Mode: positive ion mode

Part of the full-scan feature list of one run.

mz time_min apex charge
120.077 2.81 1.5e1 -
158.963 2.82 7.5e1 -
102.093 2.82 2.5e1 -
132.104 2.85 5.5e1 -
158.003 2.85 1.5e1 -
113.967 2.86 4.2e1 -
401.207 2.88 1.8e1 -
235.146 2.89 4.4e1 -
363.171 2.90 2.6e1 -
247.130 2.92 4.4e1 -
319.144 2.93 5.8e1 -
135.101 2.93 4.4e1 -
154.999 2.93 2.2e1 -
186.955 2.93 2.1e1 -
141.960 2.93 6.6e1 -
186.961 2.93 2.3e1 -
368.227 2.99 1.5e1 -
146.061 3.01 2.4e1 -
154.993 3.01 2.1e1 -
302.208 3.04 4.7e1 -
128.954 3.04 4.0e1 -
502.138 3.05 6.2e1 -
236.151 3.09 5.3e1 -
295.169 3.09 2.0e1 -
274.179 3.10 3.1e1 -
116.070 3.10 1.5e1 -
111.019 3.11 2.1e1 -
265.157 3.13 4.4e1 -
115.965 3.15 1.7e1 -
261.145 3.18 2.5e1 -
159.092 3.19 2.9e1 -
146.060 3.20 5.7e1 -
130.061 3.20 1.7e1 -
102.094 3.21 2.1e1 -
308.170 3.22 3.8e1 -
353.084 3.23 3.9e1 -
406.133 3.23 3.8e1 -
376.166 3.23 2.1e1 -
158.082 3.23 1.5e1 -
267.136 3.24 6.4e1 -
743.207 3.25 2.8e1 -
113.965 3.26 6.1e1 -
728.216 3.28 1.8e1 -
186.956 3.30 2.2e1 -
375.237 3.30 1.6e1 -
222.116 3.31 2.4e1 -
213.082 3.31 1.7e1 -
419.125 3.32 2.7e1 -
158.964 3.33 7.1e1 -
757.217 3.34 7.5e1 -
186.962 3.34 2.5e1 -
727.217 3.34 2.0e1 -
190.049 3.39 2.7e1 -
186.957 3.39 2.6e1 -
552.261 3.40 6.6e1 -
141.961 3.41 6.2e1 1
147.046 3.42 3.2e1 -
158.005 3.46 1.5e1 -
316.224 3.47 5.1e1 -
130.968 3.47 4.7e1 -
128.953 3.47 4.3e1 -
727.205 3.48 2.0e1 -
614.344 3.49 2.7e1 -
374.237 3.50 5.5e1 -
186.961 3.50 2.1e1 -
391.206 3.50 1.9e1 -
583.165 3.51 2.2e1 -
627.158 3.53 2.7e1 -
370.208 3.54 1.5e1 -
117.091 3.55 5.2e1 -
127.078 3.55 4.1e1 -
334.036 3.56 5.4e1 -
743.210 3.56 5.2e1 -
403.233 3.56 1.6e1 -
744.197 3.56 1.5e1 -
162.021 3.57 1.9e1 -
295.131 3.59 7.3e1 -
293.119 3.59 5.9e1 -
603.136 3.59 3.6e1 -
327.206 3.59 1.5e1 -
925.133 3.60 2.0e1 -
607.608 3.61 6.9e1 1
1214.208 3.61 6.8e1 1
634.064 3.61 5.0e1 2
597.152 3.61 4.1e1 -
580.798 3.61 2.3e1 -
619.117 3.61 2.3e1 -
436.178 3.62 2.9e1 -
130.162 3.63 1.6e1 -
727.208 3.66 5.2e1 -
293.117 3.68 7.4e1 -
493.142 3.70 6.4e1 -
111.020 3.70 2.8e1 -
255.127 3.71 3.5e1 -
406.178 3.73 2.6e1 -
668.339 3.75 1.7e1 -
263.136 3.75 1.5e1 -
451.147 3.76 1.6e1 -
451.136 3.77 1.7e1 -
452.180 3.78 5.0e1 -
683.082 3.79 2.1e1 -
360.217 3.79 2.0e1 -
332.223 3.79 2.0e1 -
582.684 3.80 5.9e1 -
680.067 3.80 5.9e1 -
1795.359 3.80 5.1e1 1
581.847 3.80 3.2e1 -
338.554 3.80 3.0e1 -
1775.439 3.80 2.4e1 -
597.152 3.81 7.0e1 -
608.613 3.81 5.0e1 1
681.086 3.81 4.0e1 -
318.206 3.81 3.3e1 -
461.102 3.81 2.4e1 -
1194.305 3.81 1.5e1 -
1216.230 3.82 5.6e1 1
681.073 3.82 5.4e1 -
603.134 3.82 4.9e1 -
675.084 3.82 2.7e1 1
473.255 3.83 2.9e1 -
111.021 3.83 2.0e1 -
609.105 3.85 4.5e1 -
598.136 3.85 2.1e1 -
597.143 3.86 5.3e1 -
102.091 3.86 2.0e1 -
988.328 3.86 1.9e1 -
564.140 3.86 7.4e1 -
207.141 3.86 3.9e1 -
1164.302 3.86 2.7e1 -
600.625 3.87 2.5e1 -
1129.310 3.89 6.4e1 -
565.866 3.89 1.6e1 -
328.031 3.90 2.7e1 -
649.108 3.92 2.6e1 -
1277.254 3.93 4.4e1 1
773.196 3.93 2.0e1 -
613.437 3.94 6.1e1 -
626.158 3.94 1.7e1 -
634.135 3.94 1.7e1 -
515.138 3.95 7.3e1 -
333.036 3.95 1.9e1 -
787.215 3.96 7.8e1 -
332.216 3.96 2.7e1 -
640.277 3.97 5.3e1 -
728.204 3.97 5.1e1 -
356.076 3.99 4.8e1 -
583.168 3.99 3.2e1 -
102.095 3.99 2.0e1 -
632.303 4.00 3.3e1 3
635.292 4.00 3.2e1 1
765.371 4.00 2.3e1 -
1062.075 4.00 2.0e1 -
726.016 4.01 6.3e1 1
435.971 4.01 5.9e1 -
433.996 4.01 2.9e1 -
263.139 4.01 2.3e1 -
580.141 4.01 2.0e1 -
353.054 4.02 6.3e1 -
207.140 4.02 3.9e1 -
128.951 4.03 2.8e1 -
416.236 4.04 4.8e1 -
592.110 4.06 6.0e1 -
619.081 4.06 4.9e1 -
665.079 4.06 4.5e1 -
1151.282 4.06 4.3e1 -
591.617 4.06 3.9e1 -
452.230 4.06 2.3e1 -
954.110 4.06 2.1e1 -
1167.259 4.06 1.7e1 -
1747.396 4.07 5.5e1 -
568.627 4.07 3.2e1 -
529.140 4.07 2.6e1 -
587.133 4.08 5.9e1 -
730.054 4.08 6.8e1 -
293.063 4.08 2.5e1 -
925.192 4.08 1.6e1 -
782.127 4.08 1.5e1 -
788.238 4.09 3.9e1 -
436.012 4.09 2.8e1 -
612.167 4.10 7.0e1 -
437.992 4.10 4.9e1 -
1066.174 4.11 3.5e1 -
151.038 4.12 5.1e1 -
447.097 4.13 4.2e1 -
128.956 4.13 2.4e1 -
691.661 4.13 2.3e1 -
589.282 4.13 1.5e1 -
158.965 4.14 4.7e1 -
591.605 4.15 2.5e1 -
141.055 4.15 2.3e1 -
102.091 4.15 2.2e1 -
588.145 4.15 2.2e1 -
618.072 4.16 7.5e1 -
1183.228 4.16 6.6e1 1
619.084 4.16 6.0e1 -
592.112 4.16 6.0e1 -
660.100 4.16 1.8e1 -
330.552 4.17 3.1e1 -
567.992 4.17 3.1e1 -
1131.326 4.17 2.2e1 -
